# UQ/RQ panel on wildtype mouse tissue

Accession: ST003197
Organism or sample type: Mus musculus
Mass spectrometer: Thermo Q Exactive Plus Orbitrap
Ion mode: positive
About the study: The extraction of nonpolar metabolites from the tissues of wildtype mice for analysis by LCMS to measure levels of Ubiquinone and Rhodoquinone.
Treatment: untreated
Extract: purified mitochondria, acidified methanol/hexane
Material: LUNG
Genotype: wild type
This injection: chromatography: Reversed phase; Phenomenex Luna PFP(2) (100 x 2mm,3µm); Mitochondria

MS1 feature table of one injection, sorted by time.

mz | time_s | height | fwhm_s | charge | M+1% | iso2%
677.483 | 337 | 1.4e4 | 8 | - | - | -
617.469 | 337 | 1.4e4 | 6 | - | - | -
904.828 | 337 | 1.3e4 | 11 | - | - | -
873.697 | 338 | 4.4e4 | 10 | - | - | -
975.745 | 338 | 3.0e4 | 7 | 1 | 74 | 43
847.661 | 338 | 2.9e4 | 9 | - | - | -
755.695 | 338 | 2.8e4 | 15 | - | - | -
816.721 | 338 | 2.4e4 | 7 | - | - | -
991.716 | 338 | 2.2e4 | 5 | 1 | 66 | -
848.649 | 338 | 1.9e4 | 4 | - | - | -
824.748 | 338 | 1.6e4 | 19 | - | - | -
696.651 | 338 | 2.8e4 | 20 | - | - | -
762.562 | 338 | 2.5e4 | 20 | - | - | -
764.693 | 338 | 2.5e4 | 7 | 1 | 72 | -
850.781 | 338 | 2.1e4 | 4 | - | - | -
695.629 | 338 | 1.8e4 | 3 | - | - | -
770.624 | 338 | 1.6e4 | 6 | - | - | -
691.675 | 338 | 1.4e4 | 8 | - | - | -
622.654 | 339 | 2.7e4 | 6 | - | - | -
866.805 | 339 | 2.6e4 | 4 | - | - | -
661.505 | 339 | 2.0e4 | 11 | - | - | -
727.464 | 339 | 1.9e4 | 23 | - | - | -
792.753 | 339 | 1.9e4 | 22 | - | - | -
656.529 | 339 | 1.8e4 | 10 | - | - | -
797.727 | 339 | 1.7e4 | 9 | - | - | -
996.810 | 339 | 1.6e4 | 4 | 1 | 87 | 59
834.749 | 339 | 1.5e4 | 7 | - | - | -
913.732 | 340 | 2.6e4 | 9 | - | - | -
918.838 | 340 | 2.6e4 | 9 | - | - | -
776.572 | 340 | 2.0e4 | 18 | - | - | -
738.677 | 340 | 1.4e4 | 6 | - | - | -
817.465 | 340 | 3.2e4 | 10 | - | - | -
710.511 | 340 | 2.6e4 | 17 | - | - | -
853.742 | 340 | 1.8e4 | 11 | - | - | -
778.763 | 340 | 1.7e4 | 6 | - | - | -
764.556 | 340 | 1.4e4 | 57 | - | - | -
793.602 | 341 | 3.0e4 | 23 | 1 | 50 | -
674.645 | 341 | 2.0e4 | 12 | - | - | -
835.576 | 341 | 1.7e4 | 10 | - | - | -
939.747 | 341 | 1.7e4 | 17 | - | - | -
854.747 | 341 | 1.6e4 | 6 | - | - | -
733.547 | 341 | 1.6e4 | 27 | - | - | -
762.713 | 341 | 1.4e4 | 14 | - | - | -
687.661 | 341 | 1.3e4 | 5 | - | - | -
808.741 | 341 | 1.3e4 | 15 | 1 | 82 | -
898.761 | 342 | 4.7e4 | 17 | - | - | -
911.708 | 342 | 3.7e4 | 28 | - | - | -
913.724 | 342 | 3.5e4 | 18 | - | - | -
647.659 | 342 | 2.7e4 | 8 | - | - | -
935.702 | 342 | 2.6e4 | 33 | 1 | 46 | -
666.675 | 342 | 2.3e4 | 9 | - | - | -
788.599 | 342 | 2.2e4 | 6 | - | - | -
783.709 | 342 | 1.5e4 | 3 | - | - | -
906.780 | 342 | 1.5e4 | 2 | - | - | -
827.726 | 342 | 1.5e4 | 9 | - | - | -
631.632 | 342 | 1.4e4 | 20 | - | - | -
892.824 | 342 | 3.6e4 | 16 | - | - | -
914.784 | 342 | 3.5e4 | 13 | - | - | -
611.631 | 342 | 2.3e4 | 10 | - | - | -
606.539 | 342 | 1.5e4 | 5 | 1 | 58 | -
694.687 | 342 | 1.5e4 | 6 | - | - | -
916.820 | 343 | 3.6e4 | 7 | - | - | -
866.794 | 343 | 2.3e4 | 10 | - | - | -
889.778 | 343 | 2.1e4 | 14 | - | - | -
787.611 | 343 | 1.4e4 | 7 | - | - | -
686.650 | 343 | 1.4e4 | 15 | - | - | -
862.754 | 343 | 3.4e4 | 6 | 1 | 35 | -
917.807 | 343 | 2.2e4 | 4 | - | - | -
885.685 | 343 | 2.0e4 | 7 | - | - | -
886.702 | 343 | 1.8e4 | 7 | - | - | -
604.609 | 343 | 1.8e4 | 26 | 1 | 50 | -
603.611 | 343 | 1.3e4 | 10 | - | - | -
845.732 | 344 | 3.5e4 | 10 | - | - | -
883.662 | 344 | 1.8e4 | 4 | - | - | -
832.630 | 344 | 1.6e4 | 9 | - | - | -
837.579 | 344 | 1.4e4 | 12 | - | - | -
695.442 | 345 | 4.2e4 | 5 | 1 | 44 | -
980.742 | 345 | 3.7e4 | 6 | 1 | 71 | -
985.690 | 345 | 2.6e4 | 7 | - | - | -
940.764 | 345 | 1.6e4 | 7 | - | - | -
743.704 | 345 | 1.5e4 | 3 | - | - | -
706.510 | 345 | 1.3e4 | 9 | - | - | -
891.811 | 345 | 2.8e4 | 9 | - | - | -
720.728 | 345 | 2.8e4 | 23 | - | - | -
971.666 | 345 | 2.4e4 | 2 | - | - | -
744.573 | 345 | 1.8e4 | 12 | - | - | -
679.464 | 346 | 4.7e4 | 6 | - | - | -
675.665 | 346 | 4.6e4 | 8 | 1 | 50 | 21
865.790 | 346 | 2.8e4 | 11 | - | - | -
879.606 | 346 | 1.6e4 | 17 | - | - | -
975.770 | 346 | 1.5e4 | 4 | - | - | -
854.586 | 346 | 1.4e4 | 63 | - | - | -
738.548 | 346 | 1.4e4 | 9 | - | - | -
658.510 | 347 | 3.1e4 | 272 | - | - | -
615.485 | 347 | 1.8e4 | 23 | - | - | -
820.787 | 347 | 1.7e4 | 4 | - | - | -
700.552 | 347 | 2.3e4 | 7 | - | - | -
699.551 | 347 | 1.9e4 | 3 | - | - | -
864.777 | 348 | 4.9e4 | 22 | - | - | -
790.755 | 348 | 1.5e4 | 15 | - | - | -
762.733 | 348 | 2.3e4 | 9 | - | - | -
882.764 | 348 | 1.9e4 | 18 | - | - | -
914.764 | 348 | 1.7e4 | 14 | - | - | -
665.668 | 348 | 1.5e4 | 4 | - | - | -
856.742 | 349 | 3.6e4 | 8 | - | - | -
744.585 | 349 | 1.6e4 | 5 | - | - | -
850.786 | 349 | 1.5e4 | 9 | - | - | -
767.692 | 349 | 1.5e4 | 9 | - | - | -
763.556 | 349 | 1.4e4 | 18 | - | - | -
748.722 | 349 | 1.4e4 | 15 | - | - | -
857.756 | 350 | 2.6e4 | 10 | - | - | -
838.765 | 350 | 2.3e4 | 7 | 1 | 82 | -
912.716 | 350 | 2.2e4 | 12 | - | - | -
830.737 | 350 | 2.2e4 | 4 | 1 | 52 | -
918.850 | 350 | 1.9e4 | 6 | - | - | -
813.737 | 350 | 1.3e4 | 5 | - | - | -
804.741 | 350 | 1.3e4 | 6 | - | - | -
792.597 | 350 | 3.8e4 | 24 | - | - | -
621.631 | 350 | 3.8e4 | 13 | - | - | -
669.417 | 350 | 3.0e4 | 4 | - | - | -
919.699 | 350 | 2.8e4 | 7 | - | - | -
879.590 | 350 | 1.9e4 | 9 | - | - | -
848.809 | 350 | 1.9e4 | 10 | - | - | -
601.475 | 350 | 1.7e4 | 29 | - | - | -
797.540 | 350 | 1.5e4 | 25 | - | - | -
923.293 | 350 | 1.5e4 | 4 | - | - | -
677.485 | 350 | 1.5e4 | 7 | - | - | -
922.289 | 350 | 1.5e4 | 5 | - | - | -
924.286 | 350 | 1.4e4 | 7 | - | - | -
880.609 | 350 | 1.4e4 | 12 | - | - | -
755.683 | 350 | 1.4e4 | 6 | - | - | -
705.508 | 350 | 1.3e4 | 10 | - | - | -
728.587 | 350 | 1.3e4 | 7 | - | - | -
938.755 | 350 | 1.3e4 | 16 | - | - | -
972.802 | 351 | 2.8e4 | 15 | 1 | 86 | -
751.527 | 351 | 1.8e4 | 15 | - | - | -
749.541 | 351 | 1.3e4 | 7 | - | - | -
973.797 | 351 | 2.8e4 | 13 | - | - | -
974.815 | 351 | 2.5e4 | 7 | - | - | -
661.502 | 351 | 2.1e4 | 17 | 1 | 39 | -
776.758 | 351 | 1.7e4 | 12 | - | - | -
612.506 | 351 | 1.6e4 | 31 | - | - | -
977.755 | 352 | 1.3e4 | 9 | - | - | -
944.691 | 353 | 2.8e4 | 5 | - | - | -
873.697 | 353 | 2.6e4 | 9 | - | - | -
983.669 | 353 | 2.3e4 | 6 | 1 | 65 | -
889.657 | 353 | 2.0e4 | 10 | - | - | -
643.614 | 353 | 1.9e4 | 12 | - | - | -
678.683 | 353 | 1.8e4 | 6 | - | - | -
975.794 | 353 | 1.8e4 | 7 | - | - | -
733.554 | 353 | 1.5e4 | 5 | - | - | -
970.722 | 353 | 1.4e4 | 7 | - | - | -
917.670 | 353 | 4.2e4 | 7 | - | - | -
638.651 | 353 | 2.6e4 | 18 | - | - | -
731.502 | 353 | 1.6e4 | 6 | - | - | -
622.640 | 354 | 2.5e4 | 10 | - | - | -
908.804 | 354 | 1.8e4 | 6 | - | - | -
892.846 | 354 | 1.7e4 | 5 | - | - | -
677.471 | 354 | 1.6e4 | 5 | - | - | -
644.610 | 354 | 1.4e4 | 13 | - | - | -
776.759 | 355 | 1.6e4 | 6 | - | - | -
710.513 | 356 | 2.5e4 | 34 | - | - | -
665.584 | 356 | 1.8e4 | 8 | - | - | -
611.618 | 356 | 2.6e4 | 18 | - | - | -
879.762 | 356 | 2.3e4 | 12 | - | - | -
861.685 | 356 | 2.1e4 | 4 | - | - | -
649.437 | 356 | 2.1e4 | 22 | - | - | -
847.764 | 356 | 2.0e4 | 9 | - | - | -
887.711 | 356 | 1.6e4 | 6 | - | - | -
910.691 | 356 | 1.6e4 | 4 | - | - | -
720.719 | 356 | 1.5e4 | 10 | - | - | -
685.202 | 356 | 1.3e4 | 72 | - | - | -
660.671 | 357 | 2.7e4 | 10 | 1 | 48 | -
909.660 | 357 | 2.4e4 | 12 | - | - | -
679.681 | 357 | 2.3e4 | 10 | - | - | -
629.501 | 357 | 2.2e4 | 76 | - | - | -
703.403 | 357 | 2.1e4 | 4 | - | - | -
605.408 | 357 | 2.1e4 | 28 | - | - | -
840.661 | 357 | 2.0e4 | 8 | - | - | -
937.706 | 357 | 2.0e4 | 6 | - | - | -
605.530 | 357 | 1.9e4 | 52 | - | - | -
776.577 | 357 | 1.9e4 | 60 | - | - | -
689.522 | 357 | 1.7e4 | 57 | - | - | -
880.779 | 357 | 1.6e4 | 17 | 1 | 74 | -
832.635 | 357 | 1.6e4 | 14 | - | - | -
837.588 | 357 | 1.5e4 | 15 | - | - | -
707.704 | 357 | 1.5e4 | 4 | - | - | -
749.546 | 357 | 1.4e4 | 27 | - | - | -
839.774 | 357 | 1.3e4 | 7 | - | - | -
738.542 | 358 | 1.7e4 | 15 | - | - | -
747.534 | 358 | 1.4e4 | 9 | - | - | -
769.713 | 358 | 1.3e4 | 4 | - | - | -
762.562 | 358 | 2.1e4 | 30 | - | - | -
814.633 | 358 | 1.8e4 | 14 | - | - | -
678.678 | 359 | 4.4e4 | 14 | - | - | -
823.675 | 359 | 4.1e4 | 7 | 1 | 57 | -
839.639 | 359 | 3.4e4 | 6 | - | - | -
959.677 | 359 | 2.9e4 | 9 | 1 | 83 | -
767.532 | 359 | 1.8e4 | 52 | - | - | -
780.566 | 359 | 1.3e4 | 4 | - | - | -
796.527 | 359 | 2.8e4 | 158 | - | - | -
881.633 | 359 | 1.4e4 | 9 | - | - | -
939.763 | 359 | 1.3e4 | 6 | - | - | -
797.673 | 360 | 3.1e4 | 4 | 1 | 62 | -
792.724 | 360 | 3.1e4 | 6 | 1 | 69 | -
907.645 | 360 | 2.9e4 | 9 | - | - | -
867.674 | 360 | 2.8e4 | 11 | - | - | -
848.791 | 360 | 1.8e4 | 17 | - | - | -
838.770 | 360 | 1.7e4 | 3 | - | - | -
848.798 | 361 | 1.9e4 | 10 | - | - | -
824.686 | 361 | 1.5e4 | 6 | - | - | -
952.830 | 361 | 1.4e4 | 4 | - | - | -
672.527 | 361 | 4.1e4 | 276 | 1 | 39 | -
669.425 | 361 | 3.1e4 | 25 | - | - | -
710.505 | 361 | 2.4e4 | 11 | - | - | -
645.503 | 361 | 2.2e4 | 25 | - | - | -
766.697 | 361 | 1.8e4 | 6 | - | - | -
656.524 | 362 | 2.1e4 | 36 | - | - | -
934.665 | 362 | 2.0e4 | 7 | - | - | -
940.792 | 362 | 1.6e4 | 14 | - | - | -
741.688 | 362 | 1.6e4 | 6 | 1 | 44 | -
689.534 | 362 | 1.6e4 | 6 | - | - | -
816.638 | 362 | 1.4e4 | 12 | - | - | -
758.584 | 362 | 1.3e4 | 4 | - | - | -
815.653 | 362 | 1.3e4 | 10 | - | - | -
933.668 | 363 | 3.7e4 | 11 | 1 | 65 | 69
616.466 | 363 | 3.6e4 | 302 | - | - | -
817.453 | 363 | 3.4e4 | 90 | - | - | -
642.509 | 363 | 2.6e4 | 11 | 1 | 55 | -
787.621 | 363 | 2.6e4 | 14 | - | - | -
853.746 | 363 | 2.5e4 | 13 | - | - | -
885.693 | 363 | 2.4e4 | 10 | - | - | -
788.610 | 363 | 2.4e4 | 54 | 1 | 69 | -
912.732 | 363 | 2.2e4 | 9 | - | - | -
835.572 | 363 | 2.1e4 | 28 | - | - | -
937.724 | 363 | 2.0e4 | 4 | - | - | -
699.407 | 363 | 1.9e4 | 33 | - | - | -
687.410 | 363 | 1.7e4 | 24 | - | - | -
961.695 | 363 | 1.7e4 | 8 | - | - | -
775.577 | 363 | 1.5e4 | 36 | - | - | -
790.582 | 363 | 1.4e4 | 5 | - | - | -
914.773 | 363 | 1.4e4 | 5 | - | - | -
863.620 | 363 | 1.4e4 | 5 | - | - | -
741.673 | 363 | 1.4e4 | 13 | 1 | 50 | -
631.631 | 363 | 1.3e4 | 8 | - | - | -
836.762 | 363 | 1.3e4 | 7 | - | - | -
600.608 | 363 | 1.3e4 | 12 | - | - | -
880.617 | 363 | 1.3e4 | 4 | - | - | -
792.594 | 363 | 3.6e4 | 25 | 1 | 80 | -
748.548 | 363 | 2.2e4 | 27 | - | - | -
913.726 | 363 | 2.1e4 | 18 | - | - | -
727.467 | 363 | 1.9e4 | 23 | - | - | -
879.592 | 363 | 1.8e4 | 4 | - | - | -
868.688 | 363 | 1.7e4 | 3 | - | - | -
714.436 | 363 | 1.3e4 | 4 | - | - | -
757.466 | 364 | 1.5e4 | 84 | - | - | -
939.744 | 364 | 1.5e4 | 12 | - | - | -
687.547 | 364 | 1.3e4 | 46 | - | - | -
760.458 | 364 | 2.1e4 | 4 | 1 | 61 | -
744.580 | 364 | 1.7e4 | 29 | - | - | -
810.684 | 365 | 2.9e4 | 5 | - | - | -
713.444 | 365 | 2.5e4 | 105 | - | - | -
626.396 | 365 | 1.6e4 | 56 | - | - | -
837.756 | 365 | 1.4e4 | 10 | - | - | -
652.652 | 365 | 1.3e4 | 10 | - | - | -
972.795 | 366 | 2.1e4 | 4 | - | - | -
969.717 | 366 | 3.1e4 | 7 | - | - | -
892.686 | 366 | 2.9e4 | 11 | - | - | -
693.456 | 366 | 1.7e4 | 9 | - | - | -
985.682 | 366 | 1.6e4 | 7 | - | - | -
787.631 | 366 | 1.5e4 | 5 | - | - | -
804.605 | 366 | 1.4e4 | 25 | - | - | -
743.437 | 366 | 1.3e4 | 32 | 1 | 65 | -
975.799 | 367 | 1.8e4 | 9 | - | - | -
677.479 | 367 | 1.6e4 | 20 | - | - | -
720.732 | 368 | 2.3e4 | 13 | - | - | -
892.817 | 368 | 2.3e4 | 5 | - | - | -
985.699 | 368 | 1.7e4 | 10 | 1 | 73 | -
700.549 | 368 | 1.6e4 | 15 | - | - | -
725.680 | 369 | 2.1e4 | 15 | 1 | 50 | -
786.610 | 369 | 1.3e4 | 20 | - | - | -
792.750 | 369 | 1.3e4 | 3 | - | - | -
974.814 | 369 | 2.4e4 | 10 | - | - | -
634.568 | 369 | 1.8e4 | 7 | - | - | -
976.812 | 369 | 1.3e4 | 10 | - | - | -
946.706 | 370 | 1.8e4 | 7 | - | - | -
889.691 | 370 | 1.6e4 | 9 | - | - | -
814.646 | 370 | 1.5e4 | 6 | - | - | -
955.773 | 370 | 1.4e4 | 11 | - | - | -
771.638 | 370 | 4.6e4 | 13 | 1 | 65 | -
892.843 | 370 | 2.1e4 | 7 | - | - | -
764.564 | 370 | 1.4e4 | 4 | - | - | -
721.493 | 370 | 1.3e4 | 3 | - | - | -
884.792 | 371 | 2.2e4 | 5 | - | - | -
888.525 | 371 | 2.0e4 | 6 | 1 | 73 | -
959.684 | 371 | 1.8e4 | 4 | - | - | -
725.690 | 371 | 1.6e4 | 5 | - | - | -
893.496 | 371 | 1.4e4 | 4 | 1 | 79 | -
858.779 | 372 | 2.5e4 | 8 | 1 | 59 | -
605.414 | 372 | 2.1e4 | 18 | - | - | -
806.748 | 372 | 1.6e4 | 9 | - | - | -
886.680 | 372 | 1.5e4 | 6 | - | - | -
893.706 | 372 | 4.1e4 | 9 | 1 | 46 | -
714.588 | 372 | 2.9e4 | 10 | - | - | -
642.499 | 372 | 2.2e4 | 3 | - | - | -
907.658 | 372 | 2.1e4 | 15 | - | - | -
774.586 | 372 | 1.8e4 | 102 | - | - | -
933.684 | 372 | 1.6e4 | 11 | - | - | -
643.363 | 372 | 1.6e4 | 9 | - | - | -
883.677 | 372 | 1.6e4 | 6 | - | - | -
889.717 | 372 | 1.4e4 | 9 | - | - | -
972.750 | 372 | 1.3e4 | 9 | - | - | -
732.719 | 373 | 1.7e4 | 7 | - | - | -
666.468 | 373 | 1.6e4 | 30 | - | - | -
608.567 | 373 | 1.4e4 | 5 | - | - | -
686.421 | 374 | 5.1e4 | 17 | - | - | -
863.703 | 374 | 4.0e4 | 6 | - | - | -
946.723 | 374 | 2.3e4 | 9 | - | - | -
867.671 | 374 | 2.1e4 | 8 | - | - | -
601.466 | 374 | 1.6e4 | 9 | - | - | -
624.592 | 374 | 1.6e4 | 5 | - | - | -
792.764 | 374 | 1.4e4 | 10 | - | - | -
885.669 | 374 | 3.0e4 | 7 | - | - | -
911.699 | 374 | 2.1e4 | 9 | - | - | -
811.703 | 374 | 1.8e4 | 11 | - | - | -
797.740 | 374 | 1.7e4 | 6 | - | - | -
875.708 | 374 | 1.4e4 | 5 | - | - | -
746.565 | 375 | 1.6e4 | 5 | - | - | -
859.762 | 375 | 1.4e4 | 6 | - | - | -
811.696 | 375 | 1.3e4 | 6 | - | - | -
727.584 | 376 | 2.4e4 | 5 | 1 | 67 | -
661.503 | 376 | 2.4e4 | 13 | - | - | -
715.591 | 376 | 1.5e4 | 8 | - | - | -
794.612 | 376 | 1.4e4 | 6 | - | - | -
806.740 | 377 | 1.6e4 | 7 | 1 | 74 | 45
648.464 | 377 | 1.6e4 | 17 | - | - | -
956.763 | 377 | 1.4e4 | 5 | - | - | -
832.766 | 377 | 1.4e4 | 7 | - | - | -
732.547 | 377 | 2.1e4 | 6 | - | - | -
700.558 | 377 | 1.5e4 | 12 | - | - | -
976.831 | 377 | 1.3e4 | 9 | - | - | -
665.594 | 378 | 2.4e4 | 12 | - | - | -
742.619 | 378 | 1.9e4 | 14 | 1 | 54 | -
627.580 | 378 | 1.9e4 | 20 | - | - | -
767.536 | 378 | 1.6e4 | 10 | - | - | -
978.848 | 378 | 1.5e4 | 4 | - | - | -
764.557 | 378 | 1.3e4 | 8 | - | - | -
611.587 | 379 | 4.0e4 | 5 | - | - | -
867.683 | 379 | 3.0e4 | 6 | - | - | -
985.693 | 379 | 2.8e4 | 4 | 1 | 69 | -
652.580 | 379 | 2.3e4 | 11 | - | - | -
972.740 | 379 | 2.0e4 | 4 | - | - | -
879.612 | 379 | 1.8e4 | 3 | - | - | -
673.524 | 379 | 1.3e4 | 11 | - | - | -
613.541 | 379 | 2.7e4 | 6 | - | - | -
681.614 | 379 | 1.4e4 | 28 | - | - | -
975.806 | 379 | 1.3e4 | 6 | - | - | -
834.792 | 379 | 1.3e4 | 25 | - | - | -
930.739 | 380 | 2.6e4 | 6 | - | - | -
946.702 | 380 | 2.3e4 | 3 | - | - | -
659.510 | 380 | 1.7e4 | 23 | - | - | -
664.610 | 381 | 3.4e4 | 4 | - | - | -
892.827 | 381 | 2.6e4 | 9 | - | - | -
853.746 | 381 | 1.4e4 | 13 | - | - | -
762.764 | 381 | 1.4e4 | 17 | - | - | -
866.788 | 381 | 1.3e4 | 9 | - | - | -
680.614 | 382 | 2.7e4 | 31 | - | - | -
792.774 | 382 | 1.3e4 | 9 | - | - | -
636.589 | 382 | 5.0e4 | 18 | 1 | 55 | -
626.578 | 382 | 3.9e4 | 25 | - | - | -
655.611 | 382 | 3.1e4 | 31 | - | - | -
642.604 | 382 | 3.1e4 | 27 | - | - | -
871.725 | 382 | 3.0e4 | 11 | - | - | -
679.477 | 382 | 2.9e4 | 10 | - | - | -
748.549 | 382 | 2.4e4 | 11 | - | - | -
686.545 | 382 | 2.2e4 | 77 | 1 | 63 | -
649.440 | 382 | 2.1e4 | 13 | - | - | -
913.710 | 382 | 2.0e4 | 15 | - | - | -
767.530 | 382 | 1.9e4 | 61 | - | - | -
751.525 | 382 | 1.8e4 | 27 | - | - | -
790.588 | 382 | 1.5e4 | 36 | - | - | -
646.619 | 382 | 1.5e4 | 22 | - | - | -
739.702 | 383 | 3.2e4 | 9 | - | - | -
643.369 | 383 | 2.2e4 | 4 | - | - | -
669.420 | 383 | 2.2e4 | 9 | - | - | -
777.582 | 383 | 1.8e4 | 20 | - | - | -
673.529 | 383 | 1.7e4 | 10 | - | - | -
772.623 | 383 | 1.3e4 | 9 | - | - | -
762.775 | 383 | 2.5e4 | 11 | 1 | 63 | -
776.763 | 383 | 1.4e4 | 7 | - | - | -
749.537 | 383 | 1.3e4 | 9 | - | - | -
961.693 | 384 | 4.7e4 | 10 | 1 | 77 | 59
883.665 | 384 | 2.3e4 | 4 | - | - | -
717.712 | 384 | 2.2e4 | 9 | 1 | 53 | -
609.598 | 384 | 1.9e4 | 25 | - | - | -
788.615 | 384 | 1.9e4 | 12 | - | - | -
730.709 | 384 | 1.7e4 | 7 | 1 | 56 | -
650.639 | 384 | 1.5e4 | 20 | - | - | -
674.505 | 384 | 1.4e4 | 19 | - | - | -
866.781 | 384 | 1.3e4 | 8 | - | - | -
